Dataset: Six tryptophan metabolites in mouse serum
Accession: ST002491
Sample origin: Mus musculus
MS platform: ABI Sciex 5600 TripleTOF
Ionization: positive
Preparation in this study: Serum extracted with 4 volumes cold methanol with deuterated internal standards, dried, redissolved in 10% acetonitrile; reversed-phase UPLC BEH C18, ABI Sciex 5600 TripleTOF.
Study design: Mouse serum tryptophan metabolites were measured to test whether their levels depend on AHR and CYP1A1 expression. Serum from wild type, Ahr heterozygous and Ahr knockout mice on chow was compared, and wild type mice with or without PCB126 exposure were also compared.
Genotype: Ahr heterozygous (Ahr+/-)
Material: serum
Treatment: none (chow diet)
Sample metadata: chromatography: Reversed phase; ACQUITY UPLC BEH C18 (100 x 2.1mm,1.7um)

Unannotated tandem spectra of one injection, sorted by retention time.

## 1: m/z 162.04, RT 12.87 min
57.933 13
58.943 6
70.064 8
72.043 9
73.028 100
98.960 4
99.967 6
116.069 67
118.062 6
146.097 7

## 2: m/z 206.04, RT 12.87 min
55.056 88
115.962 43
160.098 100

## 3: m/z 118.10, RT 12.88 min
55.934 6
56.052 3
57.941 6
58.065 100
59.073 33
59.930 19
61.926 3
71.929 16
72.936 43
76.932 16
89.939 7

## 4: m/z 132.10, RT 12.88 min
61.925 14
62.929 100
72.082 8
72.930 9
72.939 10
73.939 4
102.959 9
103.957 24

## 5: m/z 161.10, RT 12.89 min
57.935 12
73.932 7
77.036 10
91.059 39
105.069 36
115.051 8
116.053 17
133.062 27
133.070 9
133.098 14
133.103 9
146.079 38
161.099 100

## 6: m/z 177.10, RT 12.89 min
57.933 8
59.931 11
77.037 3
91.053 17
93.071 3
94.901 63
98.961 11
105.068 4
107.083 4
115.053 15
121.028 16
135.924 100
149.022 78
159.115 40

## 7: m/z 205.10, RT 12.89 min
65.037 16
93.072 5
105.069 30
121.024 22
123.079 31
144.094 18
146.063 30
149.025 36
159.117 100

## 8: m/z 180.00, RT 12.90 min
57.936 55
68.057 20
79.054 43
106.068 100
162.064 93

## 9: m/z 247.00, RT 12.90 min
105.069 34
109.100 46
124.085 67
131.045 25
131.087 100
159.078 69
175.111 14
179.131 44
201.164 31
229.018 99
229.140 83
229.147 74
229.154 83
229.179 33

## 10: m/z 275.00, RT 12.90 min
55.053 24
69.071 19
107.088 19
125.100 17
131.086 9
147.115 14
158.090 5
159.082 14
171.097 77
189.114 10
202.159 61
217.170 6
229.183 23
247.166 6
248.160 35
257.119 12
257.146 54
257.175 100

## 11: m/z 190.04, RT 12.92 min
148.894 100

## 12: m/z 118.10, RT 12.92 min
55.934 8
58.065 100
59.072 22
59.930 21
61.925 4
71.929 16
72.937 30
76.934 12
89.936 7

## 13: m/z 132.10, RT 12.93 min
62.928 100
72.934 28
90.939 17
103.956 29
103.965 14

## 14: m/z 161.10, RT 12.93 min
55.934 27
57.933 18
74.936 14
115.049 8
133.064 100
133.101 18
145.078 19
146.076 29
146.085 57

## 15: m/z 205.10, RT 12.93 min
77.039 16
81.065 25
91.051 9
115.056 29
117.072 10
123.075 15
129.067 21
133.102 10
145.093 33
145.103 22
149.028 100
149.073 22
159.113 34

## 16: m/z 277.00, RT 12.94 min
69.086 13
100.956 32
105.069 33
107.088 100
117.070 52
121.100 18
121.112 18
129.072 37
129.868 55
145.102 19
203.139 92
235.168 74

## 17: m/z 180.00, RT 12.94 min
120.077 100

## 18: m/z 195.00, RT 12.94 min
50.016 11
65.041 29
77.040 55
91.052 20
93.035 10
95.047 60
95.053 10
121.028 70
121.037 11
123.081 15
133.097 12
135.112 26
136.052 12
149.060 40
149.099 8
163.072 42
167.068 100
177.170 14

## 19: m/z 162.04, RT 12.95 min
70.067 11
73.028 100
91.044 6
115.965 3
116.071 52
127.976 4

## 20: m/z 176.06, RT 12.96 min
73.028 23
92.901 77
158.043 100

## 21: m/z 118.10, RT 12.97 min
55.934 9
56.055 3
58.066 100
59.074 28
59.081 5
59.930 13
61.928 16
71.929 8
72.936 14
72.944 6
76.930 9
89.938 14
100.949 3

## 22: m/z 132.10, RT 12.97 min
62.928 100
63.927 13
67.940 10
71.925 18
72.939 4
86.098 4
89.934 16
90.901 12
103.957 28
113.962 22

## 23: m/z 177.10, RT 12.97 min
55.055 12
65.036 18
72.936 9
77.034 27
91.053 16
94.901 43
94.909 10
96.960 10
119.088 11
121.026 19
121.037 4
121.111 23
128.959 6
135.924 76
149.026 100
159.111 26

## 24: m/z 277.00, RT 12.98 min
67.056 34
69.076 17
128.064 16
133.081 8
147.109 33
149.020 8
159.120 9
165.053 18
172.984 9
199.151 39
231.170 16
235.157 100
259.064 44
259.206 88

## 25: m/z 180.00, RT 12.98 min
77.039 28
108.079 100
121.103 53
134.107 56

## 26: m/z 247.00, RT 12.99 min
93.067 14
117.066 20
121.101 16
124.086 86
135.079 16
145.096 23
147.074 6
155.011 12
157.106 12
169.100 6
171.096 49
185.016 19
201.129 7
201.142 13
205.120 14
228.900 21
229.148 100
229.189 21

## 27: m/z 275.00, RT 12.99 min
93.072 30
117.073 34
119.085 26
121.103 26
133.102 54
145.098 38
156.095 10
171.114 31
201.086 44
201.135 11
205.002 33
215.176 23
217.156 23
217.195 11
219.063 12
247.210 37
257.173 100
257.192 38

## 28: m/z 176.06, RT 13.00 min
91.059 64
93.907 9
134.932 100
158.037 12
160.116 48

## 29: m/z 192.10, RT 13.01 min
73.029 100
91.054 56

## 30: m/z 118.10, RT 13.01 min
55.933 7
56.050 3
58.065 100
59.074 21
59.929 18
71.930 15
72.936 19
76.932 18
